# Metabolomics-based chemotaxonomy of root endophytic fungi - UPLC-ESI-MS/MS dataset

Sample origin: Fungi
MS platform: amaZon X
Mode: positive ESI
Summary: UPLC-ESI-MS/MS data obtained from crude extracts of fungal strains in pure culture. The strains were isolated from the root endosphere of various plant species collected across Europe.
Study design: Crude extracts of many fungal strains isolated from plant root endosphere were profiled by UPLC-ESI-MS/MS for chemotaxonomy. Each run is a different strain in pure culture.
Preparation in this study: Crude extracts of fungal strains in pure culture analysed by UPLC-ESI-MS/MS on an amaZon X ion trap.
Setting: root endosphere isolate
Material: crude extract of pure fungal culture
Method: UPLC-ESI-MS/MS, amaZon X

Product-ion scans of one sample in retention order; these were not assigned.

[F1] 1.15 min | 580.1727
238.8657 23
249.7408 22
253.8721 16
288.1487 19
291.9279 17
294.8122 30
294.9605 25
313.1111 24
332.9593 34
334.0135 100
335.0059 31
335.9270 26
381.6799 20
387.9699 20
419.9956 17
443.9978 28
465.2729 38
487.4602 15
487.8911 28
489.0232 36
517.9286 19
523.8659 19
543.0569 16
544.1779 33
545.0548 33
561.0599 48
561.9846 62
563.1617 95

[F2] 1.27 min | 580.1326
224.2413 19
262.3040 16
275.7719 14
282.3030 18
321.9225 24
333.9662 100
334.9495 79
335.9606 51
336.9408 33
348.9609 33
379.3676 34
385.3723 21
389.2408 21
396.3968 18
460.0225 26
483.6781 47
503.9482 19
505.1740 31
506.0341 53
542.0134 20
543.8286 32
549.0220 35
555.3975 23
559.8275 17
561.7759 22
562.1815 14
563.2017 42
577.9819 78

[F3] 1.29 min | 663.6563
331.9058 11
333.9827 20
336.0217 9
346.8343 11
377.8341 8
467.6849 19
467.8887 8
469.5230 9
472.6779 8
495.1125 28
496.1859 24
505.0224 8
506.1586 12
551.1720 63
552.1423 29
552.3065 13
552.6230 10
552.9325 11
590.1193 7
601.2731 12
607.2632 100
608.2832 33
609.7720 7
616.1816 13
625.9665 7
628.0931 7
645.0242 8
646.4005 11

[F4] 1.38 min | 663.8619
237.9279 9
327.9283 9
329.9905 9
333.0673 11
333.9907 11
348.0215 9
351.9594 10
360.0479 10
381.8044 19
382.1730 10
419.9095 11
436.7403 9
495.1434 30
496.1470 9
506.1475 9
544.0842 9
551.2278 99
552.1866 23
607.3878 100
608.3826 34
610.7719 10
618.0275 18
624.1782 9
625.3378 11
626.9412 12
627.0861 9
631.9907 16
644.7715 18

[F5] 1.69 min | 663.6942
249.0842 7
265.9594 7
309.9521 14
327.0552 6
331.9291 12
333.2987 6
334.0773 16
336.0146 8
385.9617 9
426.7440 7
442.7408 9
454.0542 10
495.0921 19
496.0294 18
496.2484 6
550.8352 9
551.1999 94
552.2899 24
565.0120 10
586.2111 6
607.3024 100
608.3013 26
618.8033 6
623.0848 8
637.3339 6
638.7093 6
645.8467 6
647.0179 9

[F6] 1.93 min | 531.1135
274.8033 7
313.0473 14
330.9286 4
334.8062 7
345.8508 9
372.9281 9
401.8083 6
408.4278 3
438.9542 6
439.9336 8
453.8389 4
455.1392 9
456.1320 15
457.0403 68
458.0428 40
477.3711 8
498.2106 7
510.9282 13
511.7819 8
512.1136 85
513.1419 100
514.1212 18
515.1157 4
527.7229 5
528.0233 9
528.9750 8
529.5165 4
531.1100 13

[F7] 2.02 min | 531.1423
181.9279 3
262.1473 3
274.9296 4
310.0076 4
314.0531 9
315.8033 6
382.9485 12
385.7723 7
422.0870 4
438.0522 4
439.8667 4
456.0137 17
456.9932 44
457.8319 14
458.1864 15
469.8668 3
496.0844 4
499.8858 3
511.1505 10
512.1234 100
513.0766 72
513.6709 6
514.1247 5
514.2699 5
525.1154 3
527.7162 5
528.2076 4
531.1364 18

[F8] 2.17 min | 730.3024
369.7766 15
420.3351 17
459.8427 16
463.0849 15
490.8967 15
510.0598 35
517.6699 14
527.8342 12
564.9592 12
583.1322 13
584.0698 13
584.9464 16
602.0891 12
640.0617 26
641.1460 15
655.0629 23
655.4849 24
656.1998 82
657.1878 100
658.1498 24
660.6158 12
682.2308 24
683.2520 32
694.0176 12
695.8345 12
710.8958 17
712.2003 26
713.1202 13

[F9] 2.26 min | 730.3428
369.8655 30
403.8663 38
421.0645 32
426.8658 29
429.2411 39
450.0229 44
468.0219 57
515.1470 38
553.0544 37
577.9595 45
583.7130 53
589.9608 33
610.3667 42
611.3972 30
612.9160 36
627.7787 36
653.9777 51
655.7307 49
656.1490 72
657.0457 100
658.0880 37
661.1462 30
663.2798 48
664.9283 39
682.0323 39
692.0530 33
710.4473 39
712.9442 34

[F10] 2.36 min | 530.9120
165.0513 3
211.9271 3
268.0540 4
273.9903 6
274.7433 6
279.7719 11
318.9281 7
330.8968 9
333.9280 8
363.9288 4
369.8362 6
376.9745 19
377.9310 9
395.8961 4
442.8970 7
455.1777 9
456.9405 10
457.1743 4
457.8720 9
458.0602 8
461.7417 4
478.2426 6
511.0456 54
512.0353 100
513.1326 80
514.3023 4
527.3700 14
528.6467 9

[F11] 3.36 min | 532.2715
279.9280 17
320.9196 17
325.2369 13
426.8421 11
443.8662 55
444.8391 53
463.3055 11
467.0080 14
467.8791 24
468.8202 33
469.8775 100
470.8305 39
473.9278 10
475.4356 12
485.8243 56
486.8204 29
487.7888 66
488.8665 35
491.7829 20
494.9294 29
496.8828 11
502.0887 10
511.8817 36
513.0058 67
513.9404 24
514.8811 34
515.6178 10
518.0532 12

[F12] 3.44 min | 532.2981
183.9908 18
249.8970 12
255.9594 26
259.8347 23
297.3029 33
307.0217 16
312.0234 15
335.8031 41
376.8654 24
422.1773 16
442.7721 45
449.0867 12
453.9280 20
467.8634 17
473.0843 24
474.0226 49
474.8972 25
478.8965 13
483.9596 14
485.9428 17
486.7724 20
487.8823 24
495.9797 51
496.8572 19
512.9307 100
513.8686 32
514.3663 17
514.9575 66

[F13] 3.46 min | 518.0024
234.0529 33
257.2402 21
259.9908 36
287.9912 21
288.9276 20
331.8528 100
334.0114 91
335.0213 38
385.8968 27
408.7408 29
427.0527 20
427.7408 29
436.8053 22
439.7093 24
455.0839 22
455.9682 99
458.0843 29
476.8782 30
480.8607 88
484.1473 25
497.8665 31
498.8949 35
499.9811 60
500.1559 45
500.8889 32
501.0645 26
501.3398 33
511.0847 23

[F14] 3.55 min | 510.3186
147.9156 5
421.7186 28
422.7137 11
423.7154 21
429.7274 12
439.7857 7
447.7010 23
448.8028 16
449.7511 18
463.7132 8
465.7746 100
466.7750 23
467.3792 7
467.7552 57
473.7424 24
474.7472 7
475.7162 20
483.7357 9
484.7093 5
485.2731 7
485.4975 8
485.7968 8
486.2383 7
489.8665 10
490.8743 14
491.7763 48
492.7996 16
493.7540 24

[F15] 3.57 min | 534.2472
214.9485 12
304.7619 11
357.0845 9
428.7701 22
429.7284 8
431.6674 9
453.7423 32
454.7052 18
457.8319 11
471.7908 48
472.7765 21
473.8319 25
474.8904 9
478.8486 9
479.7313 17
488.7237 13
489.8569 38
491.7797 18
493.5867 12
497.8279 34
498.8565 17
510.5874 8
513.7440 13
514.8342 32
515.8271 100
516.8420 55
517.7285 12
517.9763 10

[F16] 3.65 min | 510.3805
150.9309 11
169.0119 9
234.9416 100
235.8647 12
238.9816 9
300.8835 7
427.7254 10
429.7363 12
431.4273 7
438.7431 7
447.7732 12
448.6992 10
450.7548 10
456.7130 9
457.8348 7
465.8208 29
466.8471 23
467.7794 33
471.9803 7
473.7516 16
474.7656 17
486.4918 8
487.8116 13
489.7825 7
491.7294 83
492.6651 34
493.7486 51
495.8205 10

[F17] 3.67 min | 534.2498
319.2097 15
342.6783 14
357.7380 32
400.8230 42
406.7405 15
408.8257 14
418.8424 26
445.7889 100
455.7717 22
469.8440 18
471.8518 28
472.7676 27
473.7992 16
474.7039 18
475.7532 33
476.7290 42
487.3441 15
487.8890 21
489.8619 61
491.7993 43
502.8654 16
513.8179 31
514.2151 19
514.7483 22
515.0529 42
515.8135 78
516.8099 55
517.8002 14

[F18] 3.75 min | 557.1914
288.8656 42
295.0841 24
320.9280 24
323.8968 39
344.8356 24
471.7309 56
472.9294 52
491.3031 65
493.9280 48
498.9986 84
506.7403 34
510.8622 38
511.8338 25
513.0800 88
513.8970 42
515.7092 33
520.9742 35
526.9905 36
527.9280 67
537.9045 57
538.1987 60
538.9440 28
539.6793 98
539.8572 55
540.0674 24
541.1495 29
542.5345 61
546.9594 100

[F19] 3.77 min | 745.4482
441.9900 10
461.8661 24
462.9285 22
491.8030 19
494.0840 9
508.9396 19
509.7698 100
510.8100 55
511.8417 58
518.0439 14
535.7319 9
541.9560 34
575.3348 22
586.8652 9
612.0848 11
616.4279 16
625.7413 11
655.9323 14
664.9594 13
668.0236 14
675.8032 20
683.0842 12
694.8975 24
700.1760 15
708.9914 10
724.9712 22
725.9670 21
727.0291 29

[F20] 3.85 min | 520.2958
237.8969 9
240.0218 13
260.1466 12
286.8971 12
331.9592 8
338.0264 8
340.9283 9
353.0845 10
357.3965 10
387.2403 10
456.9591 9
457.9283 14
458.9631 23
471.7093 9
473.7995 95
474.8679 23
475.8253 100
476.7626 20
476.9303 20
483.0303 18
487.9371 28
488.7741 10
499.8528 22
500.8492 70
501.7777 31
502.7999 61
503.1497 30
504.1137 29

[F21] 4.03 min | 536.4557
227.9594 46
255.9280 9
308.7075 10
330.8344 12
345.7401 12
353.7400 10
373.8029 19
393.7421 33
394.7010 14
442.7401 10
455.9002 8
459.1397 36
463.8038 28
478.8344 11
486.0842 13
489.7806 10
491.8235 28
493.7409 9
495.5836 11
498.8345 14
499.9317 15
502.7347 18
503.8734 15
516.1024 48
516.7142 21
517.0826 100
518.0289 74
518.9340 93

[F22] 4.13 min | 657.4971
486.0014 13
487.0085 6
504.0078 7
621.1040 14
622.0796 6
637.0565 3
639.1417 100
640.1166 33

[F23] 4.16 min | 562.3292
190.8348 34
273.9906 25
278.8030 25
326.9299 30
377.7404 29
415.8030 24
426.8970 25
458.8347 26
469.1289 21
484.3348 45
499.1400 25
501.9519 20
506.0843 21
512.0217 42
513.0569 24
514.9856 33
515.9175 30
517.9177 43
522.0184 35
524.2081 21
525.6168 21
526.9275 20
541.8312 26
542.9387 100
544.8097 20
545.0784 47
546.2362 20
560.2413 20

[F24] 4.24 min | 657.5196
485.9844 10
486.9399 8
503.9995 9
505.0121 5
621.1528 19
622.1163 8
638.1139 6
639.1288 100
640.1078 39

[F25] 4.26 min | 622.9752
275.0446 12
290.0219 10
311.9995 100
374.7406 14
410.7717 14
415.0056 11
417.7726 15
437.7722 13
459.9873 9
491.8045 12
498.1470 9
545.7853 19
546.8126 26
547.2177 11
547.4545 9
547.8516 20
558.6376 10
567.2410 12
577.8900 12
586.2350 15
603.0543 13
603.7604 11
604.8285 17
605.1917 33
606.0823 10
606.4532 15
612.0226 9
621.3035 9

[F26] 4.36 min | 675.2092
243.8968 20
285.8988 17
325.9606 14
396.7437 30
407.1810 17
422.8342 18
476.9282 13
513.9595 13
528.1779 13
578.0536 14
581.9286 13
593.7407 18
600.3038 22
621.1300 39
621.9541 16
627.0528 14
628.8660 21
636.8237 12
639.1324 41
641.0564 14
641.7103 14
654.9725 49
655.2130 14
656.0562 70
656.6547 17
657.2559 100
658.0464 63
666.8123 12

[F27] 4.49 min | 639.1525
269.9550 14
298.9411 33
310.1812 7
332.8806 5
350.8778 38
351.8641 14
362.0220 5
446.7717 6
484.0182 8
484.9707 13
485.9057 47
486.0492 7
486.9687 13
493.9921 5
503.9651 14
521.7920 7
527.1119 6
561.7721 6
592.8343 7
595.1306 27
597.4301 6
603.9734 6
619.8428 7
620.0163 11
620.3427 6
621.0909 100
622.0204 21
622.1906 17

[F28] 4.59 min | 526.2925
203.9282 2
239.9906 3
273.8970 2
295.9905 2
392.0536 2
396.0831 2
413.9966 4
417.6798 2
429.9657 3
443.9939 6
458.8345 2
459.8400 3
462.9919 3
465.9267 2
472.0418 6
473.1450 3
481.8032 3
482.8972 2
483.2441 2
488.4591 3
489.9996 100
491.0113 27
491.2080 4
507.0005 6
507.2566 3
508.0521 67
509.0301 7
510.0410 2

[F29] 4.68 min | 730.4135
640.0029 2
668.0760 7
669.0573 2
694.0808 9
695.0555 19
696.0954 4
710.2150 8
711.1962 3
712.0688 100
712.9998 34
714.0377 2

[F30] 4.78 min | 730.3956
392.8967 19
404.9247 26
405.9071 28
406.9214 45
455.8343 16
471.9594 19
476.9433 18
499.7396 19
529.8688 17
557.9683 23
566.9281 24
583.9795 18
600.9623 25
609.0720 17
642.8034 23
671.1602 20
674.1798 26
685.3970 18
685.9545 20
687.1128 17
694.0157 53
695.1544 44
710.1031 28
710.9858 89
711.9284 100
712.1407 48
713.0338 54
713.9879 24

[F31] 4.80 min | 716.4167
390.9455 17
411.8554 16
522.9375 16
579.9799 25
594.9357 26
595.9320 29
597.0801 17
609.9851 65
610.9960 33
611.8691 22
615.1215 20
628.0581 32
629.0548 28
638.1041 15
640.2013 16
654.0299 50
656.9540 17
670.1620 26
672.0132 21
678.9669 19
679.9335 21
695.8823 26
696.1066 45
696.7503 18
697.1205 40
698.0760 100
698.7477 16
699.0739 82

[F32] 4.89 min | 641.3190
459.9568 3
460.8392 2
486.0066 12
486.9222 5
487.0936 3
488.0156 13
488.9825 7
504.0676 3
621.1049 10
622.1180 8
623.1293 100
624.1320 32

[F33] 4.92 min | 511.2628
176.9873 14
310.8798 17
311.9271 16
325.8546 17
354.9154 40
379.1792 17
420.6703 22
436.7430 56
438.7414 37
447.8463 17
456.2004 15
462.0122 28
462.9920 13
465.7336 100
467.6557 35
468.7969 17
474.9343 26
476.0147 18
483.7545 41
484.7667 19
485.7967 34
490.9118 37
491.8455 40
492.0970 49
492.9356 43
493.9468 49
495.0238 20
495.8971 16

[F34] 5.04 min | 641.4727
200.8961 9
310.8539 6
311.9233 8
312.3675 6
322.8785 4
337.9055 9
351.0408 8
365.9938 9
429.8167 4
459.8340 14
460.1122 4
461.0862 8
462.0481 11
480.9593 4
486.0313 6
488.0461 6
530.0237 7
542.9628 6
592.0540 4
596.0845 5
603.2834 4
604.1316 6
607.8972 4
621.1487 38
622.0911 16
623.1235 100
624.1052 25
632.0551 8

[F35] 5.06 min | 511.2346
445.0310 4
455.0038 3
473.0110 17
473.9463 6
491.0399 100
492.0243 25
493.0921 5
493.9839 2

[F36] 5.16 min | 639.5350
291.8342 8
295.9774 15
307.8513 8
350.8035 10
350.9789 11
351.8806 11
429.9816 8
434.9076 10
443.9828 9
451.0424 9
457.9018 11
469.0775 13
485.9420 78
486.8747 14
490.0481 7
501.9832 41
503.0619 10
504.0179 25
581.2725 14
590.1416 8
591.8379 8
593.0416 8
604.1117 12
619.1182 14
620.0556 12
621.1486 100
622.0159 18
622.2416 10

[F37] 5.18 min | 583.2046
211.2094 5
297.1251 7
364.9281 4
379.0376 5
380.9806 9
400.9587 5
419.1112 5
439.1410 4
455.0547 4
463.1210 5
477.0881 6
501.1050 4
507.9871 7
532.8035 4
536.0842 6
536.7428 4
547.2303 11
551.1420 4
553.2445 20
554.2847 9
563.2202 44
564.1710 21
565.2168 100
566.1830 21
567.0050 4
567.5803 8
572.3967 6
581.1512 10

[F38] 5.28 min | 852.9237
398.1714 24
399.1907 4
561.2715 3
620.1628 2
706.4119 100
707.4133 41
708.4132 12
817.0754 3
832.1737 2
833.1433 3
834.0622 2
835.0972 2

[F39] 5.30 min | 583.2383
251.7752 3
381.1723 3
409.0579 3
445.0846 3
493.2093 2
506.9293 2
547.2696 10
553.0830 2
553.3090 4
554.2743 3
563.2611 26
563.8940 2
564.1714 13
565.2401 100
566.2130 15
567.2998 3
581.2395 8

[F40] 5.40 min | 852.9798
398.1794 20
399.1741 11
488.0347 12
599.2338 26
600.1855 13
600.9729 21
706.4314 100
706.9926 14
707.3309 40
707.5172 13
708.3154 11
714.1711 17
764.9811 10
771.2794 11
789.0438 33
789.5559 13
790.1003 17
807.1104 37
808.0267 14
809.0184 23
814.9221 13
816.9565 11
833.0647 53
833.3726 15
833.9029 27
834.0962 19
835.1075 23
836.0830 10

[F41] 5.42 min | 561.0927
365.1780 7
435.2257 7
453.3070 14
470.0909 13
471.2730 51
478.0802 8
489.2972 100
489.7928 7
496.0823 38
497.0464 27
507.3110 84
507.6752 8
514.0056 10
514.9670 42
515.9860 12
516.9952 31
518.0255 9
519.7705 6
525.2202 45
540.0121 10
541.0038 14
542.0220 7
543.2728 31
551.1201 7
551.6843 13
552.2118 11
552.7897 8
553.1237 6

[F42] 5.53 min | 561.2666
211.1456 9
261.0347 3
281.0959 4
347.0815 7
365.0341 9
431.7956 4
435.1167 6
436.1213 4
446.9452 3
453.1962 16
454.1725 8
471.2023 53
472.1737 18
487.1156 4
489.1825 100
490.1706 46
505.2206 7
507.1703 72
508.1821 25
523.1555 8
525.1931 41
526.2260 7
540.9297 4
541.2131 4
541.9683 5
542.8577 6
543.2019 19
544.1817 7

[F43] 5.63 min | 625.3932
200.9743 2
271.9847 4
324.9378 3
363.9763 14
364.9192 2
460.0150 15
460.9858 3
462.0040 17
463.0475 5
487.5612 2
487.9686 100
488.9857 23

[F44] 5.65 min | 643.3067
312.8733 8
337.9354 14
354.0293 13
364.8787 10
367.0241 9
434.3344 13
434.9240 11
440.7815 7
462.0114 100
462.9867 15
478.0096 24
478.9868 10
480.9924 7
487.9243 19
503.9670 10
508.8653 10
541.1469 8
559.2596 17
565.0219 9
580.8660 9
582.0311 9
609.0941 10
623.0991 38
623.9958 23
624.7181 12
625.1023 91
625.2934 26
626.0335 36

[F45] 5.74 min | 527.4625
442.8699 5
466.8966 2
480.9335 6
484.9246 44
485.8860 12
507.1526 4
508.9178 100
509.9063 35

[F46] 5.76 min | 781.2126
561.2218 7
579.2219 5
580.8885 4
582.9153 2
597.9313 2
598.8895 3
613.5849 2
670.3054 4
670.6293 8
671.3602 3
671.5183 2
672.0868 2
720.9819 2
736.0205 2
737.0695 2
745.0861 6
749.1749 2
761.1071 15
761.3048 3
762.0764 100
763.0930 49
764.0638 11

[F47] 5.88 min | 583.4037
326.8969 2
374.7466 4
374.9575 2
380.8649 5
381.9989 3
392.9048 2
393.1428 2
439.1341 2
451.1018 3
465.1529 4
499.1303 3
502.0988 2
516.8977 15
517.9733 5
534.9753 3
537.0167 2
544.9528 4
546.9591 3
547.2245 9
548.2864 3
549.0592 2
562.9768 100
563.2808 13
563.9498 37
564.2538 11
565.2413 70
566.2576 23
581.2762 17

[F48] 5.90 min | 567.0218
267.0524 3
291.0028 8
292.8184 3
297.0352 4
365.0185 4
381.0109 13
381.9506 3
394.1781 3
405.1342 3
455.0223 3
506.8421 3
510.8656 3
520.8815 39
521.8638 13
530.8716 4
535.2351 8
536.1841 3
538.8011 3
546.9149 10
547.1933 18
548.0546 7
548.2570 5
548.9398 45
549.2763 100
549.8749 17
550.2419 23
550.8535 5
565.2506 7

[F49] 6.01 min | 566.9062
290.9970 10
297.0240 5
363.0988 6
364.2094 5
381.0911 23
382.0247 9
384.0259 5
423.1287 4
477.0750 5
506.8943 14
519.1477 6
520.8790 17
521.9100 13
525.1156 4
531.1898 9
532.2992 5
535.1355 5
536.2086 6
538.8824 11
546.2320 5
546.8991 8
547.2126 50
548.2238 13
548.8845 38
549.2524 100
549.8625 14
550.2625 31
565.1821 5

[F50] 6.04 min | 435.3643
197.1422 3
281.8068 2
292.8969 2
327.0192 3
328.0296 2
345.1150 24
346.1057 13
363.1108 54
364.1156 17
381.0999 100
382.0821 30
399.1145 28
399.7107 2
417.0893 25
418.0974 3

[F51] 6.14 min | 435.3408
133.0530 5
163.1466 6
214.8969 5
245.0990 11
306.0841 7
326.9679 8
345.0811 29
345.1978 9
346.1755 6
363.0923 19
363.2795 6
363.9389 15
370.8970 9
373.0540 6
381.0884 100
381.1929 16
381.9486 8
382.1802 9
382.3386 6
387.9875 5
390.8657 5
399.0729 25
400.1683 8
405.8341 5
407.0218 7
415.0521 10
415.9631 8
416.9933 21
